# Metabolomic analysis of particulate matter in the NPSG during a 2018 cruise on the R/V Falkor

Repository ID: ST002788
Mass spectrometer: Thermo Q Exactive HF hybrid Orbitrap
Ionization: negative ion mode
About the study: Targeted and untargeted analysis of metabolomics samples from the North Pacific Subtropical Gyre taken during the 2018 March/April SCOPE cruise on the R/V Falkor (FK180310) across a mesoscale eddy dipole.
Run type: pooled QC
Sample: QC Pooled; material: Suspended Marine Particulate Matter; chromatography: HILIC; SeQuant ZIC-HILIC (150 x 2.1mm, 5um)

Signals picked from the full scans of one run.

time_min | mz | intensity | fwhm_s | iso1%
5.80 | 107.035 | 1.8e6 | 4 | -
5.83 | 162.959 | 8.9e5 | 4 | -
5.83 | 228.932 | 8.2e5 | 4 | -
5.85 | 128.034 | 6.5e5 | 38 | -
5.86 | 60.983 | 1.0e6 | 26 | -
6.08 | 106.040 | 5.0e6 | 15 | -
6.08 | 60.983 | 9.2e5 | 23 | -
6.17 | 132.056 | 1.0e6 | 12 | -
6.18 | 124.990 | 8.6e5 | 23 | -
6.38 | 122.967 | 3.6e6 | 4 | -
6.38 | 61.987 | 3.4e6 | 89 | -
6.38 | 228.932 | 3.1e6 | 4 | -
6.38 | 162.959 | 3.0e6 | 4 | -
6.38 | 100.985 | 2.1e6 | 6 | -
6.38 | 166.957 | 1.7e6 | 5 | -
6.38 | 80.011 | 1.2e6 | 6 | -
6.38 | 180.958 | 1.0e6 | 6 | -
6.41 | 60.870 | 7.1e5 | 5 | -
6.41 | 61.115 | 6.9e5 | 11 | -
6.46 | 60.983 | 1.2e6 | 25 | -
6.47 | 107.035 | 1.6e6 | 5 | -
6.47 | 132.056 | 9.9e5 | 4 | -
6.47 | 61.001 | 8.4e5 | 11 | -
6.58 | 173.045 | 8.5e5 | 144 | -
6.61 | 107.035 | 1.8e6 | 6 | -
6.61 | 60.983 | 1.1e6 | 14 | -
6.61 | 120.056 | 6.4e5 | 7 | -
6.72 | 150.041 | 1.4e6 | 17 | -
6.75 | 60.982 | 6.9e5 | 5 | -
6.77 | 106.040 | 6.2e6 | 4 | -
6.77 | 107.035 | 2.1e6 | 4 | -
6.77 | 109.040 | 1.4e6 | 4 | -
6.77 | 132.056 | 1.2e6 | 4 | -
6.77 | 91.029 | 8.9e5 | 4 | -
6.78 | 60.967 | 8.6e5 | 9 | -
6.83 | 60.983 | 1.1e6 | 5 | -
6.90 | 61.017 | 8.2e5 | 14 | -
7.05 | 60.983 | 1.1e6 | 14 | -
7.08 | 122.967 | 9.4e5 | 5 | -
7.16 | 90.970 | 1.1e6 | 69 | -
7.19 | 132.983 | 6.6e5 | 40 | -
7.20 | 61.001 | 8.4e5 | 8 | -
7.28 | 305.680 | 1.1e6 | 36 | -
7.30 | 61.017 | 8.2e5 | 9 | -
7.31 | 60.967 | 8.9e5 | 8 | -
7.34 | 106.040 | 4.1e6 | 8 | -
7.34 | 107.035 | 1.3e6 | 8 | -
7.34 | 109.040 | 1.2e6 | 4 | -
7.34 | 61.001 | 1.1e6 | 7 | -
7.34 | 132.056 | 7.3e5 | 8 | -
7.36 | 60.870 | 6.9e5 | 9 | -
7.40 | 303.682 | 1.8e6 | 36 | -
7.40 | 301.684 | 1.5e6 | 36 | -
7.42 | 140.918 | 5.3e6 | 15 | -
7.42 | 392.820 | 6.4e5 | 29 | -
7.45 | 80.916 | 5.3e7 | 39 | -
7.45 | 180.826 | 2.1e6 | 51 | -
7.48 | 184.822 | 2.0e6 | 50 | -
7.52 | 78.918 | 4.5e7 | 39 | -
7.52 | 142.916 | 5.4e6 | 38 | -
7.52 | 140.918 | 5.2e6 | 24 | -
7.52 | 75.993 | 6.4e5 | 81 | -
7.55 | 182.824 | 3.6e6 | 51 | -
7.58 | 60.983 | 1.2e6 | 7 | -
7.63 | 205.072 | 1.0e6 | 117 | -
7.67 | 90.970 | 1.4e6 | 55 | -
7.71 | 100.985 | 1.7e6 | 4 | -
7.71 | 140.965 | 1.3e6 | 5 | -
7.71 | 80.011 | 1.1e6 | 4 | -
7.71 | 180.958 | 7.7e5 | 4 | -
7.75 | 74.993 | 4.7e6 | 103 | -
7.77 | 60.983 | 1.2e6 | 16 | -
7.77 | 132.983 | 8.1e5 | 52 | -
7.84 | 76.990 | 7.0e5 | 74 | -
7.95 | 60.983 | 9.5e5 | 4 | -
7.96 | 106.040 | 5.0e6 | 15 | -
7.96 | 83.024 | 1.1e6 | 18 | -
7.96 | 107.035 | 9.3e5 | 5 | -
8.02 | 98.966 | 9.4e5 | 13 | -
8.05 | 132.056 | 1.2e6 | 8 | -
8.05 | 60.983 | 7.5e5 | 21 | -
8.16 | 218.789 | 8.3e5 | 20 | -
8.18 | 174.839 | 2.6e6 | 23 | -
8.18 | 176.836 | 1.5e6 | 22 | -
8.19 | 172.841 | 1.6e6 | 22 | 13
8.19 | 94.924 | 1.2e6 | 13 | -
8.22 | 132.867 | 1.2e6 | 25 | -
8.24 | 197.808 | 1.8e6 | 5 | -
8.24 | 94.924 | 1.5e6 | 4 | -
8.24 | 195.811 | 1.5e6 | 4 | -
8.24 | 199.805 | 9.0e5 | 4 | -
8.24 | 162.838 | 8.4e5 | 4 | -
8.24 | 160.841 | 8.1e5 | 5 | -
8.25 | 134.864 | 7.8e5 | 58 | -
8.25 | 61.001 | 6.5e5 | 20 | -
8.30 | 131.889 | 1.6e6 | 11 | -
8.31 | 92.959 | 1.5e6 | 29 | -
8.33 | 61.987 | 3.0e6 | 9 | -
8.33 | 94.924 | 1.2e6 | 7 | -
8.33 | 132.867 | 1.0e6 | 10 | -
